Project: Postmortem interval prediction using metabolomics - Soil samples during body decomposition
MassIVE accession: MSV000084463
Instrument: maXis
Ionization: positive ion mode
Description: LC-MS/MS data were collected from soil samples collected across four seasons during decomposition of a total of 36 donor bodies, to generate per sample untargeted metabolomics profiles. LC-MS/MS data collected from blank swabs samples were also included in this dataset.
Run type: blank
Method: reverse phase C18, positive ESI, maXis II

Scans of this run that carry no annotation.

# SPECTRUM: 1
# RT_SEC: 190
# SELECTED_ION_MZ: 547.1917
Mz: 233.075, rel: 11
Mz: 234.074, rel: 5
Mz: 337.102, rel: 100
Mz: 338.104, rel: 14

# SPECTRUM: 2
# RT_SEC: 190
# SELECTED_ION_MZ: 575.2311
Mz: 223.067, rel: 6
Mz: 231.027, rel: 8
Mz: 233.076, rel: 14
Mz: 234.062, rel: 5
Mz: 255.029, rel: 6
Mz: 261.109, rel: 48
Mz: 262.113, rel: 6
Mz: 264.046, rel: 4
Mz: 333.968, rel: 6
Mz: 335.207, rel: 7
Mz: 337.104, rel: 59
Mz: 337.163, rel: 6
Mz: 338.082, rel: 10
Mz: 338.114, rel: 19
Mz: 339.107, rel: 5
Mz: 353.171, rel: 5
Mz: 365.018, rel: 4
Mz: 365.133, rel: 100
Mz: 366.139, rel: 16
Mz: 399.043, rel: 5
Mz: 441.099, rel: 4
Mz: 483.972, rel: 4
Mz: 531.311, rel: 7
Mz: 533.362, rel: 7
Mz: 540.141, rel: 4
Mz: 541.138, rel: 4

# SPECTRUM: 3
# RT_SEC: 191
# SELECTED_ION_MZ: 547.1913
Mz: 233.077, rel: 15
Mz: 336.988, rel: 4
Mz: 337.098, rel: 100
Mz: 338.109, rel: 20

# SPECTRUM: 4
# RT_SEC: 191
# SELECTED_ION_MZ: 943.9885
Mz: 113.007, rel: 6
Mz: 229.924, rel: 4
Mz: 233.077, rel: 8
Mz: 282.947, rel: 5
Mz: 310.062, rel: 6
Mz: 335.812, rel: 3
Mz: 342.926, rel: 5
Mz: 368.441, rel: 9
Mz: 407.059, rel: 6
Mz: 414.230, rel: 7
Mz: 424.463, rel: 12
Mz: 433.911, rel: 5
Mz: 434.073, rel: 4
Mz: 437.139, rel: 8
Mz: 442.981, rel: 7
Mz: 479.185, rel: 8
Mz: 527.093, rel: 11
Mz: 533.498, rel: 5
Mz: 545.949, rel: 7
Mz: 564.168, rel: 3
Mz: 565.984, rel: 5
Mz: 574.014, rel: 2
Mz: 580.913, rel: 10
Mz: 632.962, rel: 9
Mz: 635.299, rel: 10
Mz: 658.949, rel: 6
Mz: 664.337, rel: 5
Mz: 754.056, rel: 5
Mz: 769.991, rel: 5
Mz: 901.986, rel: 10
Mz: 931.559, rel: 6
Mz: 941.001, rel: 14
Mz: 941.484, rel: 7
Mz: 943.999, rel: 100

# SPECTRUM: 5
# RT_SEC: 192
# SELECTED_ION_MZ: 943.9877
Mz: 221.078, rel: 6
Mz: 306.883, rel: 12
Mz: 313.337, rel: 4
Mz: 319.917, rel: 8
Mz: 321.194, rel: 8
Mz: 345.031, rel: 10
Mz: 350.839, rel: 10
Mz: 388.021, rel: 6
Mz: 451.486, rel: 12
Mz: 451.957, rel: 9
Mz: 511.183, rel: 8
Mz: 574.929, rel: 8
Mz: 578.545, rel: 4
Mz: 637.925, rel: 4
Mz: 657.330, rel: 6
Mz: 691.344, rel: 12
Mz: 706.212, rel: 5
Mz: 719.112, rel: 4
Mz: 736.249, rel: 6
Mz: 789.877, rel: 5
Mz: 828.795, rel: 4
Mz: 850.018, rel: 6
Mz: 851.002, rel: 6
Mz: 902.015, rel: 10
Mz: 928.234, rel: 5
Mz: 940.990, rel: 21
Mz: 943.996, rel: 100

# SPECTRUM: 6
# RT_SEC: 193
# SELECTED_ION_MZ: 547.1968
Mz: 233.076, rel: 15
Mz: 337.025, rel: 8
Mz: 337.103, rel: 100
Mz: 338.104, rel: 21

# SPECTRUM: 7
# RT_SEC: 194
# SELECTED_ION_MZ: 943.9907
Mz: 335.150, rel: 8
Mz: 337.097, rel: 14
Mz: 338.075, rel: 15
Mz: 357.227, rel: 14
Mz: 365.121, rel: 9
Mz: 424.486, rel: 11
Mz: 437.088, rel: 9
Mz: 458.969, rel: 11
Mz: 507.776, rel: 5
Mz: 579.183, rel: 6
Mz: 591.209, rel: 6
Mz: 663.251, rel: 11
Mz: 677.946, rel: 7
Mz: 678.075, rel: 9
Mz: 785.406, rel: 4
Mz: 816.924, rel: 4
Mz: 868.955, rel: 5
Mz: 902.008, rel: 4
Mz: 921.920, rel: 8
Mz: 944.000, rel: 100

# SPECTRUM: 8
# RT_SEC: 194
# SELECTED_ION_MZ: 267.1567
Mz: 172.123, rel: 9
Mz: 173.116, rel: 9
Mz: 209.116, rel: 12
Mz: 215.018, rel: 14
Mz: 224.998, rel: 12
Mz: 249.143, rel: 11
Mz: 250.135, rel: 14
Mz: 250.162, rel: 6
Mz: 267.156, rel: 100

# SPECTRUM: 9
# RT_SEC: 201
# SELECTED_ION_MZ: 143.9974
Mz: 105.038, rel: 34
Mz: 122.019, rel: 100
Mz: 125.098, rel: 33
Mz: 126.100, rel: 50
Mz: 138.977, rel: 19

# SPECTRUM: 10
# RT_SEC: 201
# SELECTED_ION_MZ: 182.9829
Mz: 93.071, rel: 18
Mz: 141.926, rel: 20
Mz: 155.108, rel: 11
Mz: 158.985, rel: 27
Mz: 159.816, rel: 10
Mz: 159.931, rel: 17
Mz: 159.973, rel: 100
Mz: 161.063, rel: 5
Mz: 161.096, rel: 14
Mz: 165.066, rel: 9
Mz: 165.097, rel: 17
Mz: 177.962, rel: 24
Mz: 182.985, rel: 11

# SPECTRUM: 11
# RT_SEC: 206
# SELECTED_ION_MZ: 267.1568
Mz: 99.076, rel: 19
Mz: 139.143, rel: 22
Mz: 217.066, rel: 12
Mz: 240.775, rel: 5
Mz: 241.946, rel: 8
Mz: 263.091, rel: 14
Mz: 267.158, rel: 100

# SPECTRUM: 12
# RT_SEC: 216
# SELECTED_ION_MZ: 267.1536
Mz: 97.096, rel: 13
Mz: 201.033, rel: 6
Mz: 209.053, rel: 10
Mz: 209.191, rel: 7
Mz: 243.067, rel: 12
Mz: 248.247, rel: 8
Mz: 249.240, rel: 7
Mz: 251.201, rel: 12
Mz: 252.102, rel: 7
Mz: 265.132, rel: 6
Mz: 267.154, rel: 100

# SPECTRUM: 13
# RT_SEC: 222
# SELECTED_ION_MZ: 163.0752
Mz: 100.225, rel: 5
Mz: 105.030, rel: 31
Mz: 128.015, rel: 11
Mz: 163.079, rel: 100

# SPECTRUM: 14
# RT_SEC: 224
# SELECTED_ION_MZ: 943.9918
Mz: 165.078, rel: 8
Mz: 191.078, rel: 8
Mz: 256.858, rel: 11
Mz: 296.833, rel: 6
Mz: 337.070, rel: 8
Mz: 337.209, rel: 6
Mz: 338.011, rel: 6
Mz: 344.964, rel: 9
Mz: 362.700, rel: 4
Mz: 433.958, rel: 7
Mz: 482.173, rel: 6
Mz: 500.151, rel: 5
Mz: 521.226, rel: 3
Mz: 538.713, rel: 2
Mz: 584.669, rel: 3
Mz: 595.496, rel: 2
Mz: 620.098, rel: 9
Mz: 646.898, rel: 5
Mz: 656.420, rel: 5
Mz: 657.942, rel: 4
Mz: 663.372, rel: 5
Mz: 667.340, rel: 5
Mz: 668.361, rel: 8
Mz: 706.155, rel: 4
Mz: 767.032, rel: 4
Mz: 788.067, rel: 4
Mz: 790.015, rel: 4
Mz: 793.308, rel: 5
Mz: 882.424, rel: 5
Mz: 890.937, rel: 6
Mz: 895.188, rel: 3
Mz: 901.989, rel: 12
Mz: 922.028, rel: 5
Mz: 943.990, rel: 100

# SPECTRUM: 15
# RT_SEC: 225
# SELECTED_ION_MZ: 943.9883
Mz: 175.029, rel: 53
Mz: 274.831, rel: 41
Mz: 339.208, rel: 53
Mz: 373.919, rel: 54
Mz: 405.801, rel: 72
Mz: 408.066, rel: 45
Mz: 446.287, rel: 28
Mz: 501.194, rel: 47
Mz: 507.120, rel: 63
Mz: 509.142, rel: 35
Mz: 524.975, rel: 34
Mz: 533.680, rel: 18
Mz: 557.827, rel: 74
Mz: 627.215, rel: 29
Mz: 633.115, rel: 76
Mz: 661.264, rel: 100
Mz: 662.785, rel: 53
Mz: 678.907, rel: 45
Mz: 715.063, rel: 29
Mz: 764.437, rel: 33
Mz: 781.767, rel: 40

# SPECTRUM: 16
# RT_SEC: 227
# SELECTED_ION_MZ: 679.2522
Mz: 337.104, rel: 51
Mz: 338.088, rel: 7
Mz: 338.115, rel: 7
Mz: 365.134, rel: 100
Mz: 366.139, rel: 31

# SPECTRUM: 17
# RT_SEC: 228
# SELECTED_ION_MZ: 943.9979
Mz: 121.062, rel: 32
Mz: 199.111, rel: 46
Mz: 321.934, rel: 24
Mz: 324.874, rel: 60
Mz: 337.057, rel: 61
Mz: 338.108, rel: 100
Mz: 348.980, rel: 45
Mz: 365.090, rel: 30
Mz: 365.138, rel: 37
Mz: 368.920, rel: 52
Mz: 429.133, rel: 49
Mz: 460.930, rel: 53
Mz: 486.737, rel: 57
Mz: 501.004, rel: 45
Mz: 517.135, rel: 37
Mz: 541.052, rel: 22
Mz: 565.918, rel: 26
Mz: 584.944, rel: 15
Mz: 630.987, rel: 17
Mz: 645.318, rel: 32
Mz: 662.507, rel: 36
Mz: 668.284, rel: 63
Mz: 670.153, rel: 21
Mz: 699.197, rel: 44
Mz: 719.160, rel: 50
Mz: 776.163, rel: 25
Mz: 786.971, rel: 41
Mz: 836.046, rel: 27
Mz: 860.163, rel: 18
Mz: 903.045, rel: 32
Mz: 925.254, rel: 28

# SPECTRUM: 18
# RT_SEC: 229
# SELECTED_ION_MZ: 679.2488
Mz: 337.105, rel: 58
Mz: 338.106, rel: 9
Mz: 365.136, rel: 100
Mz: 366.136, rel: 20

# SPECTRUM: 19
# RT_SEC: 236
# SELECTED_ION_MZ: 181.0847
Mz: 131.976, rel: 75
Mz: 159.959, rel: 100
Mz: 163.103, rel: 43
Mz: 163.119, rel: 62

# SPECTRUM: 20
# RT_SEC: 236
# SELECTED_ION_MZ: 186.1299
Mz: 89.038, rel: 18
Mz: 105.040, rel: 14
Mz: 145.106, rel: 7
Mz: 151.074, rel: 13
Mz: 163.007, rel: 31
Mz: 163.113, rel: 100
Mz: 167.110, rel: 10
Mz: 181.119, rel: 13
Mz: 181.956, rel: 9
Mz: 182.063, rel: 5
Mz: 184.123, rel: 14
Mz: 186.129, rel: 64

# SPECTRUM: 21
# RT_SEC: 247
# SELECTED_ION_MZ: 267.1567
Mz: 81.064, rel: 16
Mz: 107.094, rel: 14
Mz: 125.058, rel: 14
Mz: 163.114, rel: 7
Mz: 185.219, rel: 4
Mz: 209.095, rel: 10
Mz: 238.060, rel: 10
Mz: 239.151, rel: 8
Mz: 245.046, rel: 9
Mz: 251.233, rel: 19
Mz: 263.093, rel: 11
Mz: 267.155, rel: 100

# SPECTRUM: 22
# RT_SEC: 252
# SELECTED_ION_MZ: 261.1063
Mz: 80.992, rel: 3
Mz: 219.046, rel: 6
Mz: 259.135, rel: 3
Mz: 261.106, rel: 100

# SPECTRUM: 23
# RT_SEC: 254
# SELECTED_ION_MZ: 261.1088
Mz: 177.085, rel: 7
Mz: 209.122, rel: 4
Mz: 259.246, rel: 8
Mz: 261.106, rel: 100

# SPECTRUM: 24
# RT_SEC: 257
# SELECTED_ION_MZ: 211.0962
Mz: 105.030, rel: 23
Mz: 106.084, rel: 8
Mz: 148.962, rel: 35
Mz: 149.038, rel: 43
Mz: 149.058, rel: 100
Mz: 193.164, rel: 17
Mz: 196.993, rel: 12
Mz: 206.027, rel: 15

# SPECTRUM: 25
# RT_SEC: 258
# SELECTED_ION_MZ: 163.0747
Mz: 105.034, rel: 27
Mz: 106.896, rel: 8
Mz: 163.071, rel: 100

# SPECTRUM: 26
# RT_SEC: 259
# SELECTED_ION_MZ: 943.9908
Mz: 176.153, rel: 3
Mz: 177.082, rel: 13
Mz: 283.037, rel: 11
Mz: 337.113, rel: 19
Mz: 365.115, rel: 2
Mz: 368.983, rel: 10
Mz: 399.900, rel: 6
Mz: 454.803, rel: 9
Mz: 460.996, rel: 6
Mz: 495.256, rel: 3
Mz: 527.169, rel: 6
Mz: 622.050, rel: 8
Mz: 627.020, rel: 4
Mz: 649.166, rel: 6
Mz: 657.916, rel: 7
Mz: 663.277, rel: 2
Mz: 705.071, rel: 6
Mz: 728.931, rel: 5
Mz: 731.057, rel: 5
Mz: 737.143, rel: 7
Mz: 801.119, rel: 7
Mz: 819.007, rel: 6
Mz: 886.992, rel: 7
Mz: 898.001, rel: 4
Mz: 943.990, rel: 100

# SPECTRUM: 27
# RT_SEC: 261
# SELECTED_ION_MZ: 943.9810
Mz: 277.134, rel: 100
Mz: 298.738, rel: 79
Mz: 337.104, rel: 89
Mz: 338.112, rel: 70
Mz: 340.217, rel: 68
Mz: 385.192, rel: 56
Mz: 464.524, rel: 27
Mz: 499.119, rel: 44
Mz: 507.086, rel: 75
Mz: 519.121, rel: 75
Mz: 525.168, rel: 65
Mz: 538.125, rel: 43
Mz: 553.036, rel: 33
Mz: 554.194, rel: 95
Mz: 618.056, rel: 59
Mz: 664.341, rel: 57
Mz: 698.847, rel: 73
Mz: 726.955, rel: 33
Mz: 732.937, rel: 64
Mz: 838.975, rel: 57
Mz: 906.835, rel: 43
Mz: 916.251, rel: 29
Mz: 941.512, rel: 44

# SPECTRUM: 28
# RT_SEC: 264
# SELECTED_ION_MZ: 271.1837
Mz: 221.061, rel: 5
Mz: 229.063, rel: 11
Mz: 253.016, rel: 4
Mz: 255.218, rel: 8
Mz: 271.181, rel: 100

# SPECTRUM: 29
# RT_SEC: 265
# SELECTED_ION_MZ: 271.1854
Mz: 228.970, rel: 92
Mz: 233.194, rel: 62
Mz: 245.075, rel: 87
Mz: 248.903, rel: 98
Mz: 251.938, rel: 100

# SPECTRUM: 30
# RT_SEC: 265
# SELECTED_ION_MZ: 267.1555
Mz: 123.117, rel: 95
Mz: 160.986, rel: 90
Mz: 196.991, rel: 34
Mz: 197.011, rel: 66
Mz: 214.930, rel: 31
Mz: 215.020, rel: 85
Mz: 231.053, rel: 86
Mz: 249.151, rel: 98
Mz: 251.199, rel: 66
Mz: 252.158, rel: 83
Mz: 255.000, rel: 31
Mz: 265.130, rel: 54
Mz: 265.254, rel: 100
